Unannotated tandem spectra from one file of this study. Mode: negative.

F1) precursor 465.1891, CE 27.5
78.958:100 152.995:86 465.191:27 96.968:9 59.013:8 61.987:7

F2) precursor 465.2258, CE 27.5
78.958:100 465.225:47 171.005:41 152.995:20 96.968:7

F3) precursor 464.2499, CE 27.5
61.987:100 78.958:9 152.995:6

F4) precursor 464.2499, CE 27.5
61.987:100 78.958:9 152.995:6

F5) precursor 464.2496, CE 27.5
61.987:100 78.958:42 171.006:13 152.995:11 59.012:6

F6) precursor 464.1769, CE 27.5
61.987:100 59.012:17

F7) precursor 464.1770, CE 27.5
61.987:100 59.013:33 78.958:25 420.193:24 152.995:12 253.134:11 464.178:9 348.171:7 376.201:7 171.005:5 71.012:4

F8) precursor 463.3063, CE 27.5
171.102:100 309.207:56 291.196:56 316.022:50 271.025:17 445.295:12 317.029:12 287.019:9 69.948:7 247.206:6 292.199:6 172.104:5 178.998:5

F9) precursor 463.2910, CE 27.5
78.958:100 152.995:73 59.012:15 329.233:13 171.005:9 96.968:7 209.118:4

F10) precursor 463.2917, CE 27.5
59.013:100 329.233:83 227.128:28 78.958:24 209.118:23 311.223:13 91.039:13 96.968:12 152.995:12 171.102:12 211.133:11 330.236:11 253.094:9 61.987:8

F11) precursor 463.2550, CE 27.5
463.255:100 59.012:33 301.202:27 71.012:17 101.023:11 89.023:9 85.028:5 113.023:5 227.128:5 101.060:4 209.118:3 119.034:3 73.028:3 71.049:2

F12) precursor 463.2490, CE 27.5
463.249:100 255.066:66 256.073:20 145.029:10 269.082:10 177.018:9 227.071:7 316.022:6 267.067:5 150.031:4 178.026:4 241.050:3 271.024:3

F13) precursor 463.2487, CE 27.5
463.249:100 267.066:55 145.028:18 255.066:18 189.018:11 269.082:8 239.071:6 268.071:6 316.023:6 311.092:6 240.079:5 377.174:5 253.051:4 225.055:4

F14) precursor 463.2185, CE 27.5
183.138:100 463.218:61 227.128:11 165.128:8 184.141:7 253.093:6 59.012:5

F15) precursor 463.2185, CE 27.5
209.118:100 227.128:15 59.012:13 253.093:13 89.023:8 210.121:7 71.012:5 101.023:5 83.049:5

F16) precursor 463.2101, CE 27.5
78.958:100 152.995:61 463.210:46 61.987:25 171.006:24 96.968:7 227.128:5

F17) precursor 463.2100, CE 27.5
78.958:100 171.005:45 463.210:30 152.995:7 96.968:7 420.192:4

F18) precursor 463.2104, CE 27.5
152.995:100 78.958:79 463.210:20 96.968:7

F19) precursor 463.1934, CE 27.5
61.987:100

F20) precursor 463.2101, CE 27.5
152.995:100 78.958:58 463.209:12 96.968:6 171.005:5

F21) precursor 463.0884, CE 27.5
463.088:100 343.046:97 373.056:92 149.023:60 445.078:20 165.019:17 193.013:16 59.013:14 125.024:14 137.024:13 313.036:13 301.035:12 151.003:11 374.060:11

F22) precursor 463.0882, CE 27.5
463.088:100 343.044:79 373.056:35 223.024:27 193.014:25 125.023:23 297.040:23 153.019:20 299.056:18 137.023:17 149.024:17 165.018:17 269.046:16 93.033:16

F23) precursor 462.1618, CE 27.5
61.987:100 59.013:24

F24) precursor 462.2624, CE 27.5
78.958:100 462.262:51 194.988:19 171.005:17 152.995:17 96.968:9 265.217:8 149.000:6

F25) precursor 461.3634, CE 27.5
163.075:100 461.363:61 164.079:6 135.080:4

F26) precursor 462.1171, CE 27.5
343.046:100 373.056:46 300.027:38 59.013:27 149.024:23 313.036:22 342.036:17 71.013:16 89.023:16 462.123:15 207.030:15 301.035:15 165.018:14 314.042:13

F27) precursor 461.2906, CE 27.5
235.097:100 461.291:97 236.102:11 151.039:9 333.171:7 125.060:5 221.081:5 217.086:4

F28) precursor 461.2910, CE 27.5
461.292:100 279.233:33 249.113:29 235.097:28 163.076:27 223.097:19 322.177:9 255.233:5 236.104:4 275.201:4 125.060:4 70.030:4 221.082:4 321.171:4

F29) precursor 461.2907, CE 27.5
235.097:100 461.291:84 151.039:10 236.102:10 333.171:7 249.113:4 125.060:4

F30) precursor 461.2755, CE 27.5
59.012:100 327.217:57 309.207:32 185.118:21 207.102:19 197.118:17 291.196:14 225.113:14 129.091:10 155.107:9 328.221:7 109.065:7 141.091:6 71.013:5

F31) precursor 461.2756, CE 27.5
59.012:100 327.218:75 309.207:41 207.102:29 185.118:27 197.117:20 291.196:17 225.113:15 248.103:11 129.091:10 121.028:10 328.221:8 209.117:7 109.065:7

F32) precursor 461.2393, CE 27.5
59.012:100 298.048:13 341.066:12 61.987:11

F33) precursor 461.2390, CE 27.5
71.012:100 101.023:73 161.045:67 59.012:50 315.181:48 85.028:46 113.023:36 73.028:35 461.239:31 83.013:21 89.023:19 99.008:15 159.029:9 125.023:9

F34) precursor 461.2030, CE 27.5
207.102:100 225.113:62 461.202:56 109.065:31 253.092:21 163.112:18 59.012:14 97.028:8 208.105:7 71.012:6 181.123:6 101.023:6 89.023:5 226.116:4

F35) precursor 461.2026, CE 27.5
207.102:100 225.113:65 461.203:54 109.065:32 253.092:22 163.112:19 59.012:18 97.028:8 208.106:7 71.012:6 101.023:6 181.123:5 135.080:5 83.049:4

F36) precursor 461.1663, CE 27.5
461.166:100 135.044:25 59.012:22 71.012:17 73.028:14 101.023:14 89.023:9 143.034:9 87.008:8 205.071:8 85.028:6 131.034:6 138.055:5 163.060:5

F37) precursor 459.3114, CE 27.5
459.311:100 109.065:82 415.321:56 343.300:38 371.332:16 397.310:13 69.033:9 416.326:9 107.049:5 344.303:5

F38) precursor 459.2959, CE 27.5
279.233:100 280.236:13 179.055:10 59.013:6 89.023:6

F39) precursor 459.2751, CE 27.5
209.081:100 459.275:100 279.160:98 261.150:34 61.987:16 59.012:15 193.086:14 235.170:10 125.023:10 137.096:10 99.080:9 125.060:9 210.085:9 83.049:8

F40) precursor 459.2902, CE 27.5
163.112:100 459.290:83 107.049:29 283.170:24 295.170:17 164.116:7

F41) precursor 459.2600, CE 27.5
59.012:100 71.012:7 101.023:4

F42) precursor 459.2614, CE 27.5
59.013:100 71.013:15 113.023:10 101.023:8 89.023:8 73.028:6 85.028:4

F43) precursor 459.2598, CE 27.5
59.012:100 325.202:8

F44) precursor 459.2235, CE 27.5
223.134:100 253.093:21 59.013:10 195.138:10 205.123:9 101.023:7 224.137:7 71.013:6 89.023:5

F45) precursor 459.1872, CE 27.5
59.013:100 369.061:17 399.072:8 339.049:7 133.029:6 71.012:5

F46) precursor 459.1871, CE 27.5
59.013:100

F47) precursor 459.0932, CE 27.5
121.028:100 401.088:65 313.072:20 225.055:9 402.091:8 181.065:6 357.061:5

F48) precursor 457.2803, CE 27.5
277.217:100 89.023:16 59.013:16 71.013:14 278.221:13 179.055:12 101.023:8 130.174:4 113.023:4

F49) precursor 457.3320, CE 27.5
109.065:100 457.332:94 303.269:31 107.049:27 413.343:9 355.300:9 411.327:8 395.332:5 110.068:5 304.273:4

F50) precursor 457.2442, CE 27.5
59.012:100 71.013:12 101.023:9 113.023:6 89.023:5 415.234:5 73.028:5 397.223:4 85.028:4

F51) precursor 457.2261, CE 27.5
115.920:100 116.927:6 116.920:5 99.924:5

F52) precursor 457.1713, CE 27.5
59.012:100 71.012:19 179.070:10 161.044:9 101.023:9 113.023:9 85.028:7 123.044:6 73.028:5

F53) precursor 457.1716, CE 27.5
163.060:100 59.012:97 101.023:69 71.013:42 73.028:35 103.039:31 89.023:30 205.071:25 119.034:17 163.040:16 85.028:15 119.049:14 87.008:13 143.034:11

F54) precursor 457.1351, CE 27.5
133.065:100 233.082:51 145.028:40 215.071:38 119.049:22 395.133:21 113.023:19 259.061:18 439.124:17 205.050:16 203.071:15 277.072:13 59.013:12 173.060:11

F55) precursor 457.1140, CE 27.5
293.045:100 59.012:61 397.092:41 175.003:13 294.049:9 398.096:6 117.033:5

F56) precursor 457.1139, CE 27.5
293.045:100 397.093:34 59.012:32 175.003:13 294.049:10 117.033:6 398.096:5 131.013:4 173.024:4

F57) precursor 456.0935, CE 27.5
327.051:100 429.082:87 297.040:85 456.093:83 357.061:79 325.035:50 298.048:48 285.040:43 133.028:39 59.012:36 339.051:32 299.056:22 311.056:21 411.072:17

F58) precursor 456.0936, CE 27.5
327.051:100 297.040:27 456.093:27 429.082:27 357.061:24 298.048:21 133.028:18 299.055:16 325.035:16 285.040:12 328.054:9 411.072:9 284.033:8 339.051:8

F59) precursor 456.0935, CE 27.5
327.051:100 456.093:30 297.040:25 357.061:23 429.083:22 299.056:17 133.028:16 298.047:16 325.035:14 285.040:12 284.033:9 328.054:9 339.051:6 311.056:6

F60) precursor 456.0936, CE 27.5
327.051:100 429.082:89 357.061:79 297.040:65 325.036:59 285.040:52 295.061:52 411.071:47 59.013:46 311.056:36 298.047:35 456.093:34 299.054:34 133.029:29

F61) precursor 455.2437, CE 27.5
161.023:100 455.242:30 135.044:22 133.028:20 179.034:6 162.027:5 256.236:5

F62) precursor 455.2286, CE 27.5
59.013:100 455.228:50 71.013:48 101.023:37 73.028:36 89.023:23 113.023:13 83.013:12 413.218:9 119.034:8 85.028:7 233.155:5 72.992:4 161.045:4

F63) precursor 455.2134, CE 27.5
395.192:100 249.134:80 59.012:65 101.023:51 71.012:40 73.028:21 85.028:20 113.023:19 83.012:12 396.195:12 78.958:9 161.045:8 250.136:7 99.008:7

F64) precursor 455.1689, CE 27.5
327.051:100 429.082:25 297.040:25 357.061:23 455.168:19 183.138:18 298.048:18 325.035:17 133.028:13 299.056:13 59.012:13 285.040:11 152.995:10 78.958:9

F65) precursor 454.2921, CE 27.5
61.987:100

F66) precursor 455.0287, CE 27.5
116.927:100 115.920:22 99.925:12 455.029:8 59.013:5 117.928:5 411.038:5 160.021:4

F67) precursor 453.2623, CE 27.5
255.233:100 71.012:20 89.023:12 87.007:12 59.013:8 309.292:8 386.293:8 279.231:7 375.254:7 453.261:7 269.247:7 131.001:6 205.261:6 66.923:6

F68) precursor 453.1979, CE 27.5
59.013:100 163.060:60 101.023:45 89.023:38 61.987:37 71.013:37 393.176:33 205.071:19 73.028:18 119.034:16 103.039:15 85.028:11 143.034:11 87.008:9

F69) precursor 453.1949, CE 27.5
115.920:100 116.927:67 172.954:39 99.925:28 71.013:9 453.195:5 100.932:4

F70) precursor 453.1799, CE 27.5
283.049:100 102.985:96 59.012:26 87.007:25 71.012:19 58.995:16 249.061:15 101.023:9 73.028:8 161.045:8 113.023:8 85.028:7 284.053:6 139.112:5

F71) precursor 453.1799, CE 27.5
283.049:100 102.985:93 87.007:26 58.995:15 249.061:14 71.012:13 59.012:10 161.044:8 101.023:8 453.180:7 85.028:6 284.052:6 113.023:5 89.023:4

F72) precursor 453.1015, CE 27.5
78.958:100 110.984:78 110.898:24

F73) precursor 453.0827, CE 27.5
453.082:100 201.019:16 117.034:15 231.030:10 243.030:9 245.009:8 363.051:7 189.019:5 393.061:4 215.034:4 349.072:4 335.056:4 59.012:3 213.019:3

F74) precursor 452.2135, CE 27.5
61.987:100 59.013:23

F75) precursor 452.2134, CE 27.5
61.987:100 59.012:23 101.023:8 89.023:7 163.060:7 393.176:5

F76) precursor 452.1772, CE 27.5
61.987:100 389.181:19 183.138:18 59.012:12 227.128:11 165.128:5 85.028:4

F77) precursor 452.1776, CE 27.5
61.987:100 227.129:43 183.138:21 285.124:16 59.013:11 452.182:10 165.127:7 389.183:5 408.192:5 256.086:5 71.013:5 85.028:4

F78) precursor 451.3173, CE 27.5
59.012:100 391.296:39 83.049:13 392.299:5 81.033:4

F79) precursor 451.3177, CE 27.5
59.012:100 391.297:39 83.049:13 392.300:5

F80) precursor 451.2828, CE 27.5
283.264:100 451.283:20 78.958:16 110.984:13 167.011:13 284.268:11

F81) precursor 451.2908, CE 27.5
271.228:100 225.222:38 272.230:9 59.012:4

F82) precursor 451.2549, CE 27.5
59.013:100 391.234:41 71.013:33 161.045:25 101.023:24 89.023:16 113.023:15 85.028:14 73.028:8 451.253:7 392.238:6 119.034:5 83.013:5

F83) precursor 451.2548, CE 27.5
59.013:100 391.233:6 71.012:4

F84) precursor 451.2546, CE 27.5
59.012:100 71.013:15 391.235:12 89.023:12 101.023:10 113.023:8 161.044:7 119.034:7 85.028:4

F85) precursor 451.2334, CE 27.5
87.007:100 277.217:59 111.008:19 59.013:9 83.013:7 101.023:7 278.221:6 291.232:5 71.012:5 129.018:5 73.028:4

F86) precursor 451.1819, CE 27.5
59.012:100 71.012:46 101.023:41 409.171:40 89.023:33 113.023:31 161.045:20 85.028:17 119.034:16 221.066:16 179.056:15 73.028:13 83.013:10 263.078:9

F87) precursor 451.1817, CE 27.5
59.012:100 71.012:92 101.023:71 221.066:47 113.023:42 161.045:40 409.171:38 89.023:38 85.028:36 179.055:27 73.028:27 451.180:17 119.034:16 83.012:15

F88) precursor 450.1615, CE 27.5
61.987:100 175.024:54 59.012:42 115.003:24 71.012:15 211.134:12 212.137:10 215.128:9 85.028:9 101.024:7 213.138:6 89.023:6 87.008:6 157.013:5

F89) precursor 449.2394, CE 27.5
59.013:100 71.013:5 389.218:5 101.023:4

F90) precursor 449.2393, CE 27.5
59.013:100 449.239:8

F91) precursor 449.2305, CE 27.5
152.995:100 78.958:76 449.231:22 96.968:6

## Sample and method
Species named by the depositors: Passiflora edulis
Acquired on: Q Exactive
Title: Reference metabolome of Passiflora edulis, several tissues, redundant spectra removed
